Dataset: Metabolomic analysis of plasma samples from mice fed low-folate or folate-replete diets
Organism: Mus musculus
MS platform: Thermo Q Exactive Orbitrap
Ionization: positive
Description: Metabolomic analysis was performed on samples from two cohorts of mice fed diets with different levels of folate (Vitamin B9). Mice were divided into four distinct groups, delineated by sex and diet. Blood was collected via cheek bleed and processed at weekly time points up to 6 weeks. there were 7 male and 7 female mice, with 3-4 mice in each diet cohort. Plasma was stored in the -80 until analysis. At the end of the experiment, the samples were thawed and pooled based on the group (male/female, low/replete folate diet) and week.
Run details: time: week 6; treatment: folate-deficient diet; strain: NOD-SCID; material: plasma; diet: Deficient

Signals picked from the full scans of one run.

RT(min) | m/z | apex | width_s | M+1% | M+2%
2.18 | 270.089 | 9.3e5 | 13 | - | -
2.18 | 192.160 | 9.0e5 | 6 | - | -
2.18 | 290.232 | 7.0e5 | 7 | - | -
2.18 | 181.097 | 5.4e5 | 7 | - | -
2.18 | 402.149 | 4.5e5 | 8 | - | -
2.18 | 85.065 | 3.7e5 | 8 | - | -
2.18 | 186.113 | 3.5e5 | 8 | - | -
2.20 | 356.109 | 1.0e6 | 6 | - | -
2.20 | 138.995 | 9.7e5 | 30 | - | -
2.20 | 177.112 | 9.5e5 | 14 | - | -
2.20 | 911.978 | 6.9e5 | 16 | - | -
2.20 | 443.176 | 6.5e5 | 7 | - | -
2.20 | 231.170 | 4.2e5 | 14 | - | -
2.20 | 185.165 | 3.3e5 | 7 | - | -
2.20 | 566.321 | 3.3e5 | 9 | - | -
2.22 | 84.044 | 1.2e6 | 5 | - | -
2.22 | 158.081 | 1.1e6 | 7 | - | -
2.22 | 829.084 | 8.8e5 | 13 | - | -
2.22 | 189.113 | 7.3e5 | 10 | - | -
2.22 | 412.209 | 4.6e5 | 5 | - | -
2.22 | 733.556 | 4.2e5 | 13 | - | -
2.22 | 300.180 | 3.5e5 | 7 | - | -
2.22 | 327.008 | 3.4e5 | 7 | - | -
2.22 | 773.586 | 2.9e5 | 27 | - | -
2.22 | 84.620 | 2.8e5 | 6 | - | -
2.23 | 184.170 | 1.1e6 | 14 | - | -
2.23 | 221.097 | 7.1e5 | 21 | - | -
2.23 | 131.107 | 7.0e5 | 285 | - | -
2.23 | 178.123 | 5.9e5 | 43 | - | -
2.23 | 835.409 | 4.5e5 | 12 | - | -
2.23 | 194.085 | 4.3e5 | 17 | - | -
2.23 | 241.118 | 2.6e5 | 14 | - | -
2.25 | 279.134 | 9.8e5 | 18 | - | -
2.25 | 211.070 | 7.2e5 | 24 | - | -
2.25 | 181.079 | 6.3e5 | 13 | - | -
2.25 | 835.744 | 3.3e5 | 13 | - | -
2.25 | 364.196 | 2.9e5 | 5 | - | -
2.27 | 828.751 | 1.3e6 | 20 | - | -
2.27 | 226.099 | 1.3e6 | 17 | 24 | -
2.27 | 225.049 | 1.1e6 | 17 | - | -
2.27 | 120.081 | 9.4e5 | 28 | - | -
2.27 | 834.426 | 7.6e5 | 12 | - | -
2.27 | 242.083 | 7.0e5 | 14 | - | -
2.27 | 212.149 | 5.7e5 | 13 | - | -
2.27 | 77.038 | 2.3e5 | 11 | - | -
2.27 | 162.091 | 2.1e5 | 22 | - | -
2.27 | 103.054 | 1.7e5 | 20 | - | -
2.29 | 386.136 | 8.7e5 | 18 | - | -
2.29 | 176.128 | 7.6e5 | 15 | - | -
2.29 | 224.056 | 5.7e5 | 13 | - | -
2.29 | 173.154 | 5.5e5 | 29 | - | -
2.29 | 179.026 | 5.0e5 | 12 | - | -
2.29 | 141.070 | 4.7e5 | 14 | - | -
2.29 | 239.980 | 3.1e5 | 14 | - | -
2.29 | 227.139 | 2.9e5 | 22 | - | -
2.29 | 139.031 | 2.1e5 | 11 | - | -
2.31 | 242.094 | 1.3e6 | 15 | 21 | 37
2.31 | 221.120 | 9.8e5 | 18 | - | -
2.31 | 142.078 | 8.7e5 | 14 | - | -
2.31 | 221.125 | 6.9e5 | 15 | - | -
2.31 | 208.097 | 6.3e5 | 27 | - | -
2.31 | 254.058 | 3.6e5 | 7 | - | -
2.31 | 804.551 | 3.3e5 | 38 | - | -
2.31 | 574.317 | 3.0e5 | 18 | - | -
2.31 | 123.080 | 2.0e5 | 8 | - | -
2.31 | 244.227 | 1.7e5 | 6 | - | -
2.33 | 241.076 | 4.3e5 | 15 | - | -
2.33 | 228.096 | 4.2e5 | 12 | - | -
2.33 | 90.066 | 2.0e5 | 8 | - | -
2.35 | 207.039 | 9.3e5 | 20 | - | -
2.35 | 260.186 | 4.7e5 | 35 | - | -
2.35 | 191.062 | 3.7e5 | 19 | - | -
2.35 | 212.085 | 3.2e5 | 13 | - | -
2.35 | 811.665 | 2.1e5 | 19 | - | -
2.35 | 271.166 | 1.6e5 | 8 | - | -
2.35 | 284.295 | 1.3e5 | 8 | - | -
2.37 | 251.150 | 5.4e5 | 15 | - | -
2.37 | 240.069 | 5.2e5 | 13 | - | -
2.37 | 117.070 | 4.1e5 | 18 | - | -
2.37 | 206.045 | 4.0e5 | 21 | - | -
2.37 | 835.075 | 3.9e5 | 11 | - | -
2.37 | 84.396 | 3.9e5 | 7 | - | -
2.37 | 77.038 | 2.4e5 | 11 | - | -
2.37 | 87.044 | 2.1e5 | 26 | - | -
2.37 | 167.062 | 2.0e5 | 7 | - | -
2.37 | 243.073 | 1.3e5 | 8 | - | -
2.39 | 153.028 | 6.7e5 | 30 | - | -
2.39 | 163.087 | 5.2e5 | 8 | - | -
2.39 | 240.179 | 2.6e5 | 15 | - | -
2.39 | 97.065 | 2.1e5 | 44 | - | -
2.39 | 105.070 | 1.8e5 | 9 | - | -
2.39 | 165.102 | 1.7e5 | 12 | - | -
2.39 | 169.086 | 1.3e5 | 5 | - | -
2.41 | 166.086 | 5.2e5 | 31 | - | -
2.41 | 271.238 | 4.2e5 | 18 | - | -
2.41 | 420.319 | 3.5e5 | 20 | - | -
2.41 | 536.166 | 2.8e5 | 39 | - | -
2.41 | 237.196 | 2.3e5 | 34 | - | -
2.41 | 146.060 | 1.4e5 | 19 | - | -
2.41 | 211.169 | 1.3e5 | 8 | - | -
